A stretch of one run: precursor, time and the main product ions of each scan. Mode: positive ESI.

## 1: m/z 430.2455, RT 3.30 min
mz & RA (%) \\
179.1046 & 11 \\
198.9619 & 13 \\
216.1221 & 100 \\
217.1257 & 36 \\
235.0111 & 11 \\
262.0478 & 11 \\
278.0914 & 13 \\
292.0065 & 13 \\
297.1561 & 13 \\
300.1510 & 15 \\
315.1920 & 12 \\
318.0978 & 10 \\
325.7863 & 11 \\
330.1897 & 14 \\
336.1990 & 17 \\
349.1732 & 10 \\
353.2093 & 14 \\
356.2085 & 12 \\
411.2137 & 10 \\
413.1085 & 12 \\
423.1785 & 11 \\
428.2412 & 12 \\

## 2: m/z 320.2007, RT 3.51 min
mz & RA (%) \\
173.1311 & 2 \\
185.1258 & 5 \\
195.0588 & 5 \\
204.0384 & 4 \\
210.1421 & 3 \\
217.1258 & 4 \\
221.1202 & 4 \\
228.1481 & 4 \\
230.0436 & 2 \\
240.1714 & 4 \\
262.1044 & 3 \\
267.1356 & 4 \\
281.1062 & 3 \\
285.1059 & 4 \\
300.1952 & 100 \\
301.2039 & 17 \\
302.2070 & 3 \\
318.1700 & 11 \\
318.2065 & 12 \\
320.1978 & 3 \\

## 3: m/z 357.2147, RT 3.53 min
mz & RA (%) \\
176.0887 & 13 \\
177.1203 & 15 \\
188.0484 & 14 \\
189.1650 & 17 \\
197.1346 & 18 \\
202.1093 & 50 \\
203.1133 & 20 \\
204.0332 & 15 \\
216.1222 & 100 \\
228.1403 & 13 \\
242.1348 & 13 \\
250.1508 & 19 \\
256.2531 & 18 \\
266.1419 & 15 \\
273.1103 & 14 \\
273.1416 & 15 \\
293.1777 & 13 \\
295.2296 & 20 \\
309.0989 & 18 \\
315.1553 & 14 \\
327.0988 & 17 \\
339.1473 & 14 \\

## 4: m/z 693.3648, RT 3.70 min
mz & RA (%) \\
206.0808 & 16 \\
221.1319 & 14 \\
262.0341 & 14 \\
268.1460 & 13 \\
283.1709 & 98 \\
284.1745 & 48 \\
301.1814 & 14 \\
304.1173 & 20 \\
311.1672 & 99 \\
312.1654 & 21 \\
329.1713 & 100 \\
330.1811 & 41 \\
347.1851 & 42 \\
365.1264 & 15 \\
405.1468 & 14 \\
438.1358 & 13 \\
446.0699 & 12 \\
454.1051 & 13 \\
467.1572 & 13 \\
477.6972 & 13 \\
534.7247 & 14 \\
609.6165 & 13 \\

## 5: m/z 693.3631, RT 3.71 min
mz & RA (%) \\
251.0525 & 10 \\
265.0315 & 11 \\
266.1576 & 11 \\
283.1675 & 100 \\
284.1728 & 20 \\
311.1609 & 20 \\
323.0950 & 13 \\
323.1329 & 11 \\
329.1750 & 69 \\
330.1744 & 21 \\
331.2052 & 14 \\
347.1862 & 31 \\
355.1623 & 12 \\
365.2055 & 11 \\
375.1285 & 11 \\
425.4817 & 16 \\
462.9896 & 13 \\
476.2284 & 11 \\
479.2154 & 10 \\
508.6041 & 13 \\
558.2226 & 11 \\
572.2446 & 16 \\

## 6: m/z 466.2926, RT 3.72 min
mz & RA (%) \\
220.0981 & 6 \\
224.1285 & 7 \\
235.1361 & 7 \\
241.0365 & 6 \\
245.1489 & 6 \\
247.0881 & 6 \\
249.1637 & 8 \\
322.0171 & 6 \\
340.0438 & 6 \\
351.1742 & 7 \\
384.1083 & 10 \\
385.1346 & 9 \\
394.0899 & 8 \\
398.1032 & 7 \\
405.1843 & 6 \\
405.2268 & 8 \\
406.1942 & 10 \\
430.2365 & 8 \\
433.1767 & 10 \\
463.2032 & 7 \\
464.2289 & 7 \\
466.2928 & 100 \\

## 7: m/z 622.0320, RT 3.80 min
mz & RA (%) \\
205.0468 & 11 \\
269.9349 & 12 \\
291.1021 & 14 \\
327.2375 & 11 \\
340.1407 & 14 \\
359.1066 & 15 \\
363.1632 & 11 \\
391.1152 & 13 \\
406.6908 & 13 \\
444.1264 & 13 \\
444.1529 & 11 \\
449.0866 & 15 \\
452.0068 & 12 \\
454.1931 & 13 \\
477.9794 & 13 \\
478.9674 & 14 \\
507.0243 & 13 \\
511.0557 & 14 \\
529.2822 & 11 \\
540.0090 & 27 \\
589.2989 & 14 \\
622.0330 & 100 \\

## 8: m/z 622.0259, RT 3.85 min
mz & RA (%) \\
191.0237 & 9 \\
209.1034 & 9 \\
238.0700 & 8 \\
243.0441 & 9 \\
243.9542 & 8 \\
248.1610 & 9 \\
263.1248 & 8 \\
296.0511 & 9 \\
340.1460 & 9 \\
363.1279 & 10 \\
384.2355 & 8 \\
415.9756 & 12 \\
423.1371 & 9 \\
446.1198 & 9 \\
462.6837 & 8 \\
479.9909 & 8 \\
505.1465 & 10 \\
540.0060 & 28 \\
548.3677 & 8 \\
558.0176 & 15 \\
620.2492 & 9 \\
622.0250 & 100 \\

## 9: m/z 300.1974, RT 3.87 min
mz & RA (%) \\
170.0988 & 10 \\
177.1248 & 5 \\
196.0742 & 5 \\
199.1079 & 7 \\
199.1321 & 9 \\
207.9781 & 10 \\
211.0928 & 4 \\
212.8518 & 8 \\
217.0682 & 9 \\
217.1137 & 8 \\
220.8792 & 14 \\
223.1196 & 9 \\
227.0568 & 8 \\
246.0738 & 6 \\
247.1098 & 6 \\
248.1106 & 4 \\
257.1118 & 8 \\
268.1431 & 5 \\
271.0576 & 6 \\
285.0725 & 7 \\
285.1456 & 6 \\
300.1961 & 100 \\

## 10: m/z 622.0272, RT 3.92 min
mz & RA (%) \\
175.1116 & 10 \\
213.0556 & 13 \\
247.0987 & 11 \\
251.1446 & 15 \\
283.1536 & 11 \\
319.0837 & 14 \\
320.1519 & 16 \\
325.1728 & 11 \\
340.1130 & 13 \\
349.2398 & 9 \\
372.0875 & 11 \\
415.0264 & 12 \\
417.0793 & 12 \\
433.1538 & 10 \\
512.1680 & 10 \\
531.1718 & 11 \\
540.0093 & 26 \\
552.1214 & 13 \\
590.3611 & 10 \\
592.1732 & 10 \\
603.2737 & 10 \\
622.0274 & 100 \\

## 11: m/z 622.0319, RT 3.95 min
mz & RA (%) \\
219.0985 & 9 \\
230.1524 & 10 \\
256.0455 & 8 \\
278.1422 & 8 \\
290.1766 & 10 \\
303.1272 & 12 \\
307.1639 & 11 \\
309.0555 & 9 \\
311.0554 & 9 \\
315.1141 & 9 \\
385.9705 & 8 \\
394.7213 & 9 \\
410.1510 & 9 \\
412.1019 & 10 \\
443.0542 & 10 \\
446.0886 & 9 \\
456.0149 & 8 \\
504.6077 & 9 \\
514.0696 & 9 \\
514.2109 & 9 \\
556.2118 & 10 \\
622.0308 & 100 \\

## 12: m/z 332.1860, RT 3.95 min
mz & RA (%) \\
193.0838 & 7 \\
199.1716 & 9 \\
217.0945 & 8 \\
221.0744 & 8 \\
225.1310 & 8 \\
230.1220 & 6 \\
247.0843 & 8 \\
251.1684 & 8 \\
266.1608 & 7 \\
267.1833 & 7 \\
268.1767 & 7 \\
270.1497 & 6 \\
271.1646 & 9 \\
286.1773 & 10 \\
287.1719 & 10 \\
289.2222 & 8 \\
292.1638 & 8 \\
296.0983 & 7 \\
302.1761 & 8 \\
313.2018 & 10 \\
330.2080 & 20 \\
332.1846 & 100 \\

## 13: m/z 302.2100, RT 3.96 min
mz & RA (%) \\
177.0670 & 9 \\
188.1009 & 11 \\
189.0722 & 9 \\
193.0988 & 4 \\
193.1185 & 9 \\
198.1298 & 10 \\
200.1469 & 23 \\
203.1015 & 8 \\
216.9730 & 10 \\
217.1226 & 8 \\
220.0318 & 14 \\
241.0231 & 10 \\
244.1293 & 10 \\
256.0813 & 9 \\
260.0564 & 6 \\
269.1418 & 9 \\
281.1294 & 16 \\
292.1180 & 6 \\
300.1977 & 17 \\
300.2144 & 17 \\
302.2132 & 100 \\

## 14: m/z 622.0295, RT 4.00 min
mz & RA (%) \\
255.1407 & 12 \\
329.1581 & 11 \\
332.0823 & 10 \\
333.1270 & 12 \\
349.1146 & 10 \\
380.9781 & 10 \\
381.1182 & 10 \\
393.9614 & 10 \\
433.2195 & 10 \\
454.2292 & 11 \\
458.9887 & 12 \\
461.2357 & 12 \\
464.1323 & 10 \\
478.1559 & 12 \\
513.2437 & 11 \\
540.0079 & 13 \\
546.2214 & 11 \\
561.2018 & 11 \\
562.2380 & 10 \\
593.2393 & 12 \\
620.2958 & 11 \\
622.0274 & 100 \\

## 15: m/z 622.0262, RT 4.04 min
mz & RA (%) \\
189.1258 & 14 \\
231.1075 & 15 \\
297.2083 & 16 \\
319.1724 & 14 \\
337.1185 & 30 \\
340.1627 & 13 \\
345.1301 & 16 \\
347.9776 & 14 \\
353.1230 & 14 \\
374.0315 & 14 \\
379.1721 & 14 \\
396.6730 & 12 \\
398.1050 & 15 \\
458.1432 & 12 \\
477.9841 & 21 \\
540.3054 & 13 \\
541.2411 & 12 \\
552.2213 & 12 \\
555.0935 & 13 \\
589.2808 & 16 \\
620.2321 & 13 \\
622.0272 & 100 \\

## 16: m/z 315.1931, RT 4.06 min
mz & RA (%) \\
171.0814 & 34 \\
183.0807 & 11 \\
184.0825 & 17 \\
187.1293 & 24 \\
196.9316 & 14 \\
197.0876 & 13 \\
198.0815 & 15 \\
198.1072 & 24 \\
210.1392 & 12 \\
211.1110 & 100 \\
212.0730 & 20 \\
213.1256 & 15 \\
218.1024 & 12 \\
237.0603 & 13 \\
240.1397 & 14 \\
249.0244 & 19 \\
250.1094 & 14 \\
253.2023 & 13 \\
261.1675 & 17 \\
293.1957 & 12 \\
299.1807 & 12 \\
308.2009 & 15 \\

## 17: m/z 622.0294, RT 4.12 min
mz & RA (%) \\
215.0417 & 16 \\
219.1316 & 12 \\
221.1294 & 12 \\
237.1126 & 12 \\
277.1406 & 14 \\
281.1811 & 20 \\
317.1012 & 13 \\
338.1333 & 16 \\
342.1442 & 16 \\
350.0948 & 16 \\
394.1237 & 14 \\
418.6652 & 16 \\
427.0090 & 13 \\
432.1976 & 13 \\
446.0409 & 14 \\
490.3066 & 16 \\
517.5928 & 12 \\
540.0011 & 29 \\
575.3230 & 13 \\
589.2761 & 13 \\
620.3002 & 14 \\
622.0329 & 100 \\

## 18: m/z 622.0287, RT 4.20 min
mz & RA (%) \\
229.1155 & 10 \\
277.1043 & 10 \\
299.2058 & 8 \\
333.1773 & 10 \\
334.0910 & 8 \\
336.1315 & 8 \\
355.6622 & 11 \\
378.0836 & 8 \\
400.0188 & 8 \\
422.1898 & 9 \\
426.2183 & 10 \\
475.1481 & 8 \\
498.1834 & 8 \\
513.2528 & 8 \\
523.2263 & 10 \\
524.2712 & 8 \\
531.2565 & 9 \\
540.0167 & 12 \\
576.2528 & 10 \\
605.1715 & 8 \\
619.3582 & 8 \\
622.0223 & 100 \\

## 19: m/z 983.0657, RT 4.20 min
mz & RA (%) \\
226.0789 & 16 \\
340.1842 & 19 \\
352.0794 & 17 \\
421.2040 & 16 \\
434.0849 & 17 \\
450.1093 & 20 \\
460.0715 & 14 \\
473.2923 & 16 \\
496.2750 & 18 \\
505.1190 & 15 \\
545.7092 & 14 \\
584.3687 & 18 \\
589.1936 & 14 \\
636.1181 & 14 \\
703.6628 & 14 \\
720.7091 & 18 \\
740.6721 & 14 \\
823.3459 & 15 \\
885.1133 & 15 \\
919.3542 & 19 \\
922.0063 & 100 \\
923.0211 & 19 \\

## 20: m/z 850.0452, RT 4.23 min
mz & RA (%) \\
198.1893 & 9 \\
267.0993 & 7 \\
399.6568 & 8 \\
413.0567 & 7 \\
472.1666 & 6 \\
507.1460 & 7 \\
529.0330 & 8 \\
529.2876 & 9 \\
530.2708 & 7 \\
538.6935 & 8 \\
571.1910 & 11 \\
679.2308 & 7 \\
686.3294 & 8 \\
708.0306 & 7 \\
710.1843 & 7 \\
718.8425 & 9 \\
730.8197 & 7 \\
804.3297 & 7 \\
807.9982 & 100 \\
808.9911 & 20 \\
810.0001 & 14 \\
833.3263 & 10 \\

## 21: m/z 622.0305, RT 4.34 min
mz & RA (%) \\
197.1168 & 13 \\
233.1147 & 14 \\
244.1052 & 12 \\
258.0770 & 13 \\
269.0974 & 15 \\
295.1475 & 17 \\
295.1820 & 12 \\
327.2293 & 15 \\
329.0592 & 12 \\
352.9382 & 14 \\
358.1421 & 15 \\
371.0771 & 15 \\
390.1463 & 13 \\
396.0846 & 18 \\
419.1104 & 12 \\
468.2343 & 13 \\
476.9854 & 13 \\
503.1414 & 22 \\
529.2582 & 15 \\
540.0065 & 24 \\
578.3213 & 13 \\
622.0252 & 100 \\

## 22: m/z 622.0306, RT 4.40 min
mz & RA (%) \\
218.0999 & 11 \\
237.0880 & 12 \\
240.0756 & 13 \\
278.1425 & 11 \\
289.6920 & 14 \\
375.1612 & 16 \\
405.1069 & 11 \\
413.9711 & 12 \\
415.2427 & 11 \\
427.1766 & 11 \\
430.2121 & 13 \\
464.1813 & 11 \\
468.1630 & 11 \\
471.7391 & 13 \\
472.0526 & 11 \\
473.2409 & 11 \\
531.2992 & 11 \\
540.0110 & 12 \\
546.2521 & 12 \\
584.2684 & 11 \\
620.3821 & 19 \\
622.0247 & 100 \\

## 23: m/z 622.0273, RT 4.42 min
mz & RA (%) \\
236.1534 & 8 \\
238.0494 & 8 \\
269.1476 & 8 \\
326.1768 & 10 \\
337.1038 & 8 \\
349.0844 & 8 \\
361.1953 & 8 \\
365.2039 & 8 \\
383.1527 & 9 \\
384.0260 & 8 \\
477.0071 & 12 \\
482.6530 & 8 \\
485.2856 & 8 \\
538.3151 & 8 \\
540.0128 & 8 \\
541.0024 & 9 \\
558.0245 & 8 \\
567.1871 & 8 \\
585.2610 & 11 \\
590.8023 & 8 \\
619.2980 & 9 \\
622.0265 & 100 \\

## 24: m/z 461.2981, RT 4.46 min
mz & RA (%) \\
177.0925 & 11 \\
181.0551 & 11 \\
185.1255 & 11 \\
191.1152 & 10 \\
201.0875 & 11 \\
211.1482 & 11 \\
221.1274 & 10 \\
224.1242 & 11 \\
229.0302 & 12 \\
260.1187 & 10 \\
269.0945 & 11 \\
277.1917 & 11 \\
290.0535 & 11 \\
295.1086 & 13 \\
349.1765 & 11 \\
368.2782 & 13 \\
379.2728 & 20 \\
398.2852 & 20 \\
405.1620 & 11 \\
426.2911 & 12 \\
441.3160 & 11 \\
461.3007 & 100 \\

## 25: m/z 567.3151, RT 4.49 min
mz & RA (%) \\
173.1006 & 17 \\
205.1229 & 18 \\
230.1571 & 18 \\
233.1215 & 16 \\
324.7116 & 19 \\
340.1669 & 19 \\
347.2178 & 16 \\
351.1647 & 23 \\
368.1467 & 17 \\
374.0219 & 15 \\
375.0946 & 18 \\
383.1191 & 16 \\
393.1314 & 19 \\
404.1739 & 17 \\
410.1385 & 19 \\
432.1525 & 17 \\
448.0274 & 18 \\
470.2920 & 16 \\
479.1452 & 21 \\
544.1131 & 16 \\
564.3087 & 21 \\
567.3119 & 100 \\

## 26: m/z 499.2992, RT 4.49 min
mz & RA (%) \\
195.1234 & 22 \\
200.0528 & 17 \\
211.1481 & 28 \\
214.1012 & 24 \\
233.1500 & 22 \\
266.1631 & 19 \\
267.1650 & 22 \\
279.2197 & 23 \\
327.1617 & 18 \\
333.1532 & 18 \\
337.2522 & 100 \\
338.2559 & 24 \\
347.1953 & 21 \\
355.2605 & 59 \\
368.2154 & 21 \\
391.2766 & 22 \\
394.1540 & 22 \\
423.2599 & 18 \\
481.2901 & 20 \\
496.3016 & 18 \\
497.3271 & 20 \\
499.2959 & 38 \\

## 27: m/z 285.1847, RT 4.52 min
mz & RA (%) \\
184.1227 & 61 \\
185.0318 & 26 \\
199.1345 & 63 \\
200.1366 & 46 \\
203.1059 & 56 \\
211.2251 & 27 \\
221.0810 & 91 \\
223.1460 & 87 \\
227.1395 & 73 \\
234.1250 & 72 \\
258.1170 & 100 \\

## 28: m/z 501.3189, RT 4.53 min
mz & RA (%) \\
171.1156 & 15 \\
177.1658 & 21 \\
191.1027 & 17 \\
195.1156 & 28 \\
215.1767 & 20 \\
225.1638 & 21 \\
230.1726 & 18 \\
230.9236 & 17 \\
234.0910 & 17 \\
259.1441 & 15 \\
267.1421 & 15 \\
267.1734 & 17 \\
277.1927 & 20 \\
307.1686 & 17 \\
317.1950 & 16 \\
337.2523 & 20 \\
353.1680 & 16 \\
371.1599 & 16 \\
419.2982 & 17 \\
479.1853 & 17 \\
483.3120 & 47 \\
501.3153 & 100 \\

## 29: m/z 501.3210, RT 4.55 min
mz & RA (%) \\
171.0840 & 12 \\
187.1553 & 17 \\
209.1364 & 11 \\
210.1187 & 10 \\
221.1302 & 13 \\
225.1615 & 16 \\
251.1604 & 11 \\
255.1757 & 15 \\
263.1445 & 12 \\
269.1846 & 11 \\
289.1097 & 11 \\
313.1863 & 11 \\
326.2180 & 11 \\
357.2061 & 10 \\
373.2307 & 11 \\
423.1801 & 11 \\
435.2900 & 14 \\
437.3015 & 12 \\
453.3125 & 11 \\
455.3141 & 13 \\
465.2998 & 22 \\
501.3166 & 100 \\

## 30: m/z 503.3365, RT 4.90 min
mz & RA (%) \\
175.1089 & 13 \\
187.1494 & 20 \\
189.1742 & 11 \\
249.1533 & 11 \\
281.1917 & 11 \\
329.1666 & 11 \\
333.1393 & 13 \\
353.2513 & 11 \\
355.2150 & 11 \\
386.2451 & 11 \\
411.2854 & 11 \\
427.2767 & 11 \\
449.2985 & 16 \\
451.3263 & 11 \\
455.3124 & 20 \\
457.3256 & 30 \\
465.2973 & 13 \\
467.3135 & 23 \\
483.3131 & 22 \\
485.3357 & 16 \\
501.3146 & 100 \\
503.3328 & 68 \\

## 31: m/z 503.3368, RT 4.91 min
mz & RA (%) \\
213.1610 & 25 \\
229.1569 & 18 \\
233.1676 & 17 \\
240.1156 & 18 \\
243.1542 & 30 \\
252.1808 & 17 \\
291.1936 & 18 \\
317.1468 & 20 \\
321.1490 & 17 \\
398.2656 & 20 \\
425.1122 & 17 \\
430.0764 & 17 \\
433.3118 & 27 \\
439.3191 & 18 \\
449.2982 & 23 \\
467.3098 & 25 \\
483.3100 & 20 \\
484.3236 & 26 \\
485.3026 & 45 \\
485.3261 & 37 \\
501.3210 & 100 \\
503.3293 & 57 \\

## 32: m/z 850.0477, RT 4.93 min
mz & RA (%) \\
205.0775 & 10 \\
348.2309 & 8 \\
356.2060 & 8 \\
358.2251 & 7 \\
367.1891 & 7 \\
382.0938 & 9 \\
480.6786 & 11 \\
510.3032 & 7 \\
536.5536 & 9 \\
559.1824 & 11 \\
567.2721 & 9 \\
602.2980 & 7 \\
651.7517 & 8 \\
665.7675 & 7 \\
690.3055 & 8 \\
697.9764 & 9 \\
710.7402 & 7 \\
715.4456 & 7 \\
751.8999 & 9 \\
763.1545 & 8 \\
808.0002 & 100 \\
809.0038 & 19 \\

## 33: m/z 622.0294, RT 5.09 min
mz & RA (%) \\
178.1447 & 17 \\
335.1512 & 15 \\
339.1632 & 23 \\
371.9734 & 15 \\
375.6655 & 15 \\
389.1151 & 18 \\
413.1299 & 19 \\
426.1326 & 15 \\
431.1141 & 15 \\
437.1975 & 16 \\
455.2064 & 15 \\
457.2969 & 15 \\
479.0322 & 18 \\
480.2239 & 17 \\
523.1040 & 18 \\
553.2945 & 15 \\
563.3129 & 17 \\
569.2368 & 20 \\
579.0862 & 23 \\
581.0764 & 16 \\
604.3107 & 18 \\
622.0269 & 100 \\

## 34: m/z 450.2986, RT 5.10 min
mz & RA (%) \\
199.1148 & 3 \\
201.0491 & 3 \\
204.2191 & 4 \\
205.1487 & 3 \\
225.0873 & 3 \\
239.1045 & 3 \\
253.1886 & 3 \\
276.0772 & 3 \\
278.9764 & 3 \\
285.1871 & 3 \\
318.1824 & 3 \\
337.0246 & 28 \\
340.1802 & 3 \\
348.2522 & 3 \\
355.0514 & 3 \\
361.0916 & 4 \\
393.0844 & 13 \\
394.0889 & 3 \\
404.2731 & 3 \\
408.1816 & 3 \\
431.2682 & 3 \\
450.3011 & 100 \\

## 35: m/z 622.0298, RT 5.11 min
mz & RA (%) \\
184.1165 & 16 \\
207.1413 & 12 \\
221.0485 & 12 \\
331.9567 & 17 \\
332.1243 & 16 \\
399.2570 & 13 \\
427.1552 & 16 \\
431.1822 & 16 \\
458.1608 & 12 \\
461.1882 & 13 \\
462.2578 & 13 \\
470.1223 & 17 \\
474.2805 & 15 \\
480.1256 & 16 \\
516.2834 & 16 \\
525.2077 & 12 \\
539.9998 & 28 \\
540.1949 & 15 \\
559.3212 & 12 \\
566.2792 & 12 \\
577.3055 & 12 \\
622.0280 & 100 \\

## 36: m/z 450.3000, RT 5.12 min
mz & RA (%) \\
185.1342 & 2 \\
198.0415 & 3 \\
199.1072 & 3 \\
211.1060 & 3 \\
216.0643 & 3 \\
217.0509 & 5 \\
218.0947 & 2 \\
223.1077 & 2 \\
223.1529 & 4 \\
233.1201 & 3 \\
243.1307 & 3 \\
243.1694 & 3 \\
267.1728 & 2 \\
294.9927 & 2 \\
337.0229 & 6 \\
342.0616 & 3 \\
393.1065 & 7 \\
393.1879 & 2 \\
412.2145 & 2 \\
421.2745 & 3 \\
443.6635 & 2 \\
450.3003 & 100 \\

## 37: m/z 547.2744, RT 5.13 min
mz & RA (%) \\
231.1985 & 3 \\
291.1661 & 6 \\
310.0687 & 3 \\
341.2059 & 4 \\
345.2450 & 7 \\
373.1323 & 3 \\
374.2468 & 6 \\
383.2198 & 5 \\
384.2277 & 7 \\
391.2429 & 14 \\
401.2329 & 100 \\
401.3039 & 3 \\
402.2353 & 26 \\
419.2415 & 86 \\
420.2461 & 11 \\
429.2298 & 12 \\
438.2544 & 4 \\
442.2527 & 4 \\
447.2372 & 32 \\
448.2389 & 9 \\
465.2564 & 6 \\
492.0054 & 4 \\

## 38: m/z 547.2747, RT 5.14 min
mz & RA (%) \\
191.1012 & 4 \\
325.7141 & 4 \\
335.2020 & 5 \\
352.2190 & 4 \\
373.2327 & 5 \\
374.2584 & 5 \\
391.2469 & 12 \\
401.2319 & 100 \\
402.2348 & 25 \\
403.2415 & 5 \\
419.2423 & 79 \\
420.2422 & 22 \\
429.2207 & 5 \\
431.2421 & 4 \\
437.2538 & 7 \\
438.2385 & 5 \\
447.2406 & 25 \\
448.2330 & 10 \\
465.2494 & 5 \\
484.9859 & 4 \\
502.2907 & 4 \\
544.2864 & 7 \\

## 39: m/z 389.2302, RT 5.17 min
mz & RA (%) \\
173.0269 & 13 \\
187.1130 & 15 \\
200.1395 & 14 \\
202.1051 & 15 \\
221.0403 & 17 \\
225.0880 & 14 \\
237.0994 & 12 \\
245.1241 & 13 \\
255.1085 & 13 \\
274.0733 & 14 \\
280.0903 & 16 \\
283.0738 & 10 \\
295.7635 & 14 \\
305.1252 & 12 \\
320.1061 & 16 \\
326.2617 & 13 \\
327.0054 & 10 \\
335.2357 & 12 \\
343.1757 & 11 \\
355.2267 & 11 \\
371.2792 & 18 \\
389.2296 & 100 \\

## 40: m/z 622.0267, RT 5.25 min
mz & RA (%) \\
184.0718 & 20 \\
189.1323 & 10 \\
232.0957 & 10 \\
243.0963 & 10 \\
284.1598 & 9 \\
311.1445 & 10 \\
312.1462 & 13 \\
365.6813 & 12 \\
383.9316 & 10 \\
393.1522 & 10 \\
443.8367 & 10 \\
449.2055 & 11 \\
455.9900 & 12 \\
467.7992 & 10 \\
518.1283 & 9 \\
526.2646 & 10 \\
560.2360 & 15 \\
560.2935 & 10 \\
561.2374 & 11 \\
564.3769 & 10 \\
566.3749 & 11 \\
622.0273 & 100 \\

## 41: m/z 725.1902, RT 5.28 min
mz & RA (%) \\
195.9975 & 10 \\
217.1107 & 8 \\
225.1441 & 11 \\
256.2154 & 10 \\
256.9432 & 15 \\
271.0577 & 100 \\
272.0673 & 17 \\
313.0924 & 13 \\
360.2338 & 10 \\
459.3134 & 8 \\
459.6896 & 9 \\
500.1865 & 9 \\
534.1747 & 9 \\
585.5208 & 10 \\
590.1967 & 11 \\
609.2421 & 9 \\
631.8243 & 12 \\
640.3679 & 9 \\
645.2645 & 8 \\
662.3814 & 8 \\
665.2773 & 8 \\
709.4769 & 9 \\

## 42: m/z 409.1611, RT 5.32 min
mz & RA (%) \\
205.1561 & 65 \\
229.1196 & 47 \\
235.1755 & 59 \\
265.0362 & 45 \\
271.2079 & 34 \\
272.1452 & 52 \\
273.1801 & 48 \\
273.2390 & 66 \\
277.1169 & 55 \\
289.0994 & 48 \\
289.1516 & 45 \\
291.1257 & 57 \\
309.1551 & 72 \\
321.1324 & 45 \\
330.2326 & 36 \\
339.2201 & 55 \\
344.2931 & 55 \\
345.1421 & 100 \\
354.2290 & 42 \\
367.0467 & 62 \\
376.1991 & 41 \\
377.2775 & 35 \\

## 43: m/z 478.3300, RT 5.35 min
mz & RA (%) \\
171.1147 & 10 \\
180.9354 & 10 \\
207.1002 & 9 \\
267.1833 & 10 \\
276.1852 & 10 \\
282.1958 & 9 \\
285.1786 & 9 \\
299.2704 & 10 \\
318.2003 & 9 \\
342.1393 & 14 \\
345.2458 & 9 \\
354.2957 & 10 \\
366.0177 & 10 \\
380.3064 & 12 \\
384.1195 & 12 \\
396.1383 & 9 \\
410.1594 & 9 \\
414.3147 & 10 \\
422.3034 & 9 \\
427.2777 & 11 \\
463.0044 & 10 \\
478.3322 & 100 \\

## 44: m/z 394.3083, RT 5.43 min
mz & RA (%) \\
182.1522 & 5 \\
221.1165 & 7 \\
239.1913 & 6 \\
241.2001 & 5 \\
242.1214 & 5 \\
245.0813 & 5 \\
245.1512 & 4 \\
255.1143 & 8 \\
257.2231 & 6 \\
267.1434 & 5 \\
270.0452 & 4 \\
275.2062 & 4 \\
287.2066 & 4 \\
289.2113 & 5 \\
296.1315 & 4 \\
311.2417 & 4 \\
314.2106 & 4 \\
321.0412 & 5 \\
368.1790 & 6 \\
374.2379 & 5 \\
376.1806 & 4 \\
394.3089 & 100 \\

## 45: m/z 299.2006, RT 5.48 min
mz & RA (%) \\
171.1186 & 4 \\
186.1357 & 4 \\
197.1317 & 10 \\
198.1374 & 8 \\
209.0913 & 6 \\
211.1457 & 7 \\
212.1544 & 6 \\
213.1679 & 5 \\
222.1364 & 5 \\
234.1157 & 6 \\
238.1816 & 7 \\
238.8552 & 4 \\
240.1831 & 5 \\
241.1355 & 8 \\
251.1471 & 5 \\
251.1792 & 6 \\
253.1930 & 9 \\
263.1779 & 5 \\
269.1534 & 5 \\
271.1703 & 5 \\
284.1730 & 33 \\
299.1980 & 100 \\

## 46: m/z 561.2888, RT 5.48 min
mz & RA (%) \\
203.1225 & 7 \\
331.0575 & 7 \\
341.2369 & 11 \\
345.2455 & 8 \\
357.0990 & 7 \\
357.2425 & 7 \\
365.2173 & 7 \\
369.0566 & 7 \\
383.2200 & 14 \\
391.2426 & 8 \\
401.2334 & 100 \\
402.2266 & 22 \\
415.2374 & 12 \\
419.2411 & 74 \\
420.2508 & 13 \\
429.2271 & 8 \\
447.2346 & 33 \\
461.2534 & 42 \\
463.2560 & 10 \\
465.2419 & 9 \\
480.2663 & 7 \\
559.3561 & 9 \\

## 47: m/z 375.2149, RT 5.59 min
mz & RA (%) \\
190.1250 & 17 \\
225.1316 & 10 \\
231.1022 & 18 \\
238.0224 & 14 \\
242.1858 & 11 \\
251.1762 & 10 \\
274.0038 & 9 \\
277.1400 & 12 \\
299.1473 & 14 \\
299.1693 & 17 \\
302.0251 & 11 \\
306.3175 & 17 \\
313.1445 & 14 \\
339.2142 & 10 \\
357.2062 & 38 \\
358.1910 & 12 \\
358.2102 & 15 \\
359.1850 & 13 \\
359.2176 & 14 \\
373.1664 & 9 \\
373.2102 & 11 \\
375.2100 & 100 \\

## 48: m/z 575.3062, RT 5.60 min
mz & RA (%) \\
184.0768 & 21 \\
199.1492 & 12 \\
201.1420 & 11 \\
239.1221 & 12 \\
258.1046 & 9 \\
277.1778 & 9 \\
349.0793 & 10 \\
357.2798 & 11 \\
411.2492 & 17 \\
412.2671 & 13 \\
419.2846 & 16 \\
422.2423 & 10 \\
429.2616 & 100 \\
430.2676 & 38 \\
447.2732 & 100 \\
448.2720 & 34 \\
449.2742 & 14 \\
464.1449 & 11 \\
467.2497 & 9 \\
475.2648 & 86 \\
476.2721 & 21 \\
493.2762 & 13 \\

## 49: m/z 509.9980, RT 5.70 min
mz & RA (%) \\
192.0625 & 60 \\
192.1042 & 78 \\
202.0451 & 66 \\
210.1440 & 87 \\
227.1436 & 100 \\
265.1729 & 73 \\
266.1681 & 60 \\
309.2234 & 63 \\
321.9671 & 69 \\
343.1473 & 66 \\
366.2322 & 60 \\
373.0920 & 79 \\
376.9789 & 72 \\
390.3060 & 61 \\
407.8169 & 69 \\
415.3205 & 61 \\
461.1567 & 67 \\
491.3543 & 67 \\
495.2419 & 60 \\
507.3111 & 87 \\
507.3585 & 79 \\
508.3276 & 69 \\

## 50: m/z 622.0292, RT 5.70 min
mz & RA (%) \\
241.0448 & 11 \\
269.1740 & 11 \\
289.1375 & 14 \\
314.8762 & 10 \\
328.1978 & 10 \\
372.8998 & 11 \\
383.2172 & 11 \\
491.2599 & 12 \\
495.9827 & 11 \\
506.4852 & 13 \\
517.2010 & 11 \\
522.0548 & 13 \\
532.2679 & 11 \\
540.0079 & 13 \\
546.3016 & 12 \\
563.1890 & 11 \\
566.2009 & 11 \\
578.5588 & 15 \\
619.2714 & 11 \\
620.3037 & 18 \\
620.3925 & 11 \\
622.0325 & 100 \\

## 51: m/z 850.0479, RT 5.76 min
mz & RA (%) \\
355.0766 & 17 \\
385.1974 & 14 \\
397.2411 & 11 \\
415.1013 & 13 \\
450.1577 & 10 \\
481.3035 & 9 \\
501.1080 & 13 \\
510.0242 & 11 \\
511.3284 & 9 \\
533.9102 & 10 \\
559.3143 & 9 \\
561.1284 & 11 \\
561.7287 & 13 \\
562.1465 & 16 \\
579.1912 & 10 \\
605.6664 & 11 \\
626.3989 & 11 \\
706.3228 & 10 \\
743.2453 & 12 \\
803.3877 & 10 \\
807.9991 & 100 \\
809.0109 & 44 \\

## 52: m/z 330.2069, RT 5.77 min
mz & RA (%) \\
174.0619 & 9 \\
189.0549 & 9 \\
199.1437 & 7 \\
207.1138 & 9 \\
210.1907 & 13 \\
218.0901 & 9 \\
243.1842 & 8 \\
249.1173 & 13 \\
265.1303 & 12 \\
269.0340 & 13 \\
270.1991 & 11 \\
286.1828 & 8 \\
287.1613 & 6 \\
302.2143 & 6 \\
313.1923 & 18 \\
315.0570 & 15 \\
315.1888 & 8 \\
330.2034 & 100 \\

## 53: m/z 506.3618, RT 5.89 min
mz & RA (%) \\
189.0547 & 8 \\
205.1488 & 9 \\
211.1032 & 6 \\
231.0835 & 11 \\
235.9805 & 7 \\
255.1784 & 8 \\
261.2220 & 6 \\
264.1111 & 7 \\
267.2047 & 7 \\
277.0784 & 7 \\
283.1829 & 6 \\
292.9400 & 8 \\
304.1841 & 7 \\
341.2491 & 6 \\
433.2018 & 6 \\
441.3065 & 6 \\
453.9522 & 6 \\
455.3294 & 8 \\
457.1166 & 10 \\
461.0541 & 6 \\
474.2739 & 7 \\
506.3558 & 100 \\

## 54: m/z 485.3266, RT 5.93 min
mz & RA (%) \\
176.1436 & 6 \\
182.0492 & 8 \\
184.0732 & 6 \\
187.1170 & 9 \\
187.1424 & 7 \\
197.0765 & 6 \\
219.1452 & 8 \\
247.1551 & 6 \\
275.2161 & 7 \\
284.1542 & 7 \\
337.2190 & 7 \\
351.2641 & 6 \\
371.1004 & 7 \\
383.2966 & 6 \\
383.3337 & 8 \\
393.1461 & 8 \\
405.3030 & 11 \\
418.2921 & 6 \\
435.3201 & 6 \\
467.3191 & 20 \\
468.3285 & 6 \\
485.3282 & 100 \\

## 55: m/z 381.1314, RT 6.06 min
mz & RA (%) \\
175.1477 & 6 \\
185.1344 & 6 \\
186.0691 & 12 \\
199.1493 & 9 \\
219.0601 & 10 \\
257.0908 & 7 \\
260.9972 & 5 \\
264.8920 & 6 \\
269.1018 & 4 \\
285.1859 & 5 \\
286.7674 & 3 \\
287.1713 & 4 \\
299.0591 & 7 \\
312.2028 & 12 \\
319.1847 & 4 \\
320.3125 & 6 \\
330.1292 & 5 \\
358.2374 & 5 \\
362.3645 & 5 \\
369.1349 & 6 \\
379.1682 & 4 \\
381.1279 & 100 \\

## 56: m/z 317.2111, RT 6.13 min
mz & RA (%) \\
173.1347 & 42 \\
175.1117 & 27 \\
175.1445 & 15 \\
187.1455 & 19 \\
189.1228 & 24 \\
197.1319 & 56 \\
199.1466 & 18 \\
210.1398 & 16 \\
211.1498 & 38 \\
213.1690 & 24 \\
215.1444 & 19 \\
225.1646 & 20 \\
243.2105 & 35 \\
251.1895 & 18 \\
253.1936 & 77 \\
254.1974 & 37 \\
255.2105 & 15 \\
271.2085 & 80 \\
290.2206 & 17 \\
299.2029 & 42 \\
315.6596 & 15 \\
317.2132 & 100 \\

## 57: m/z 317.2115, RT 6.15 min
mz & RA (%) \\
175.1162 & 11 \\
176.1462 & 12 \\
181.0991 & 16 \\
187.1471 & 22 \\
189.1324 & 11 \\
197.1311 & 11 \\
199.1129 & 10 \\
201.1641 & 20 \\
203.1428 & 14 \\
209.1271 & 12 \\
211.1509 & 43 \\
215.1422 & 19 \\
229.1564 & 20 \\
243.1317 & 12 \\
243.2177 & 19 \\
253.1974 & 32 \\
254.1979 & 19 \\
261.1584 & 12 \\
271.1995 & 40 \\
272.2095 & 15 \\
275.1643 & 11 \\
317.2076 & 100 \\

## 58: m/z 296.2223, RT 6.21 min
mz & RA (%) \\
138.9169 & 5 \\
168.0991 & 13 \\
173.1313 & 24 \\
181.0657 & 8 \\
183.1160 & 27 \\
192.0911 & 14 \\
196.1402 & 9 \\
197.1344 & 46 \\
210.1417 & 27 \\
211.1461 & 81 \\
213.0536 & 7 \\
219.1779 & 14 \\
221.1251 & 13 \\
223.1528 & 8 \\
224.1520 & 24 \\
236.9975 & 9 \\
237.2250 & 10 \\
239.0616 & 8 \\
253.1951 & 100 \\
261.0680 & 9 \\
279.0931 & 8 \\
283.0244 & 13 \\

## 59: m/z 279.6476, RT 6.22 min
mz & RA (%) \\
178.0737 & 9 \\
181.0314 & 17 \\
188.0918 & 21 \\
192.9639 & 7 \\
200.1968 & 8 \\
220.1352 & 10 \\
224.0506 & 10 \\
228.0941 & 10 \\
228.9787 & 20 \\
234.0589 & 12 \\
240.1037 & 100 \\
241.1069 & 8 \\
242.1005 & 11 \\
243.0883 & 7 \\
244.0206 & 11 \\
245.0148 & 11 \\
246.1002 & 9 \\
251.0933 & 6 \\
253.1947 & 14 \\
254.1107 & 12 \\
262.0650 & 10 \\
263.1337 & 6 \\

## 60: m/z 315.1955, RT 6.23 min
mz & RA (%) \\
172.1163 & 3 \\
173.0970 & 5 \\
183.1194 & 7 \\
185.1093 & 4 \\
197.1285 & 3 \\
199.1227 & 4 \\
211.1461 & 6 \\
213.1600 & 4 \\
222.1348 & 5 \\
224.1450 & 5 \\
227.1414 & 7 \\
241.1557 & 5 \\
241.2064 & 4 \\
242.1672 & 5 \\
252.2047 & 4 \\
253.1973 & 12 \\
269.1891 & 6 \\
269.2269 & 4 \\
288.1726 & 4 \\
297.1880 & 5 \\
300.1735 & 10 \\
315.1971 & 100 \\

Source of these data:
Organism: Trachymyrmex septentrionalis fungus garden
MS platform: maXis
This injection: extract: dichloromethane/methanol; material: fungus garden; method: C18 reversed phase, ESI, maXis Q-TOF
Data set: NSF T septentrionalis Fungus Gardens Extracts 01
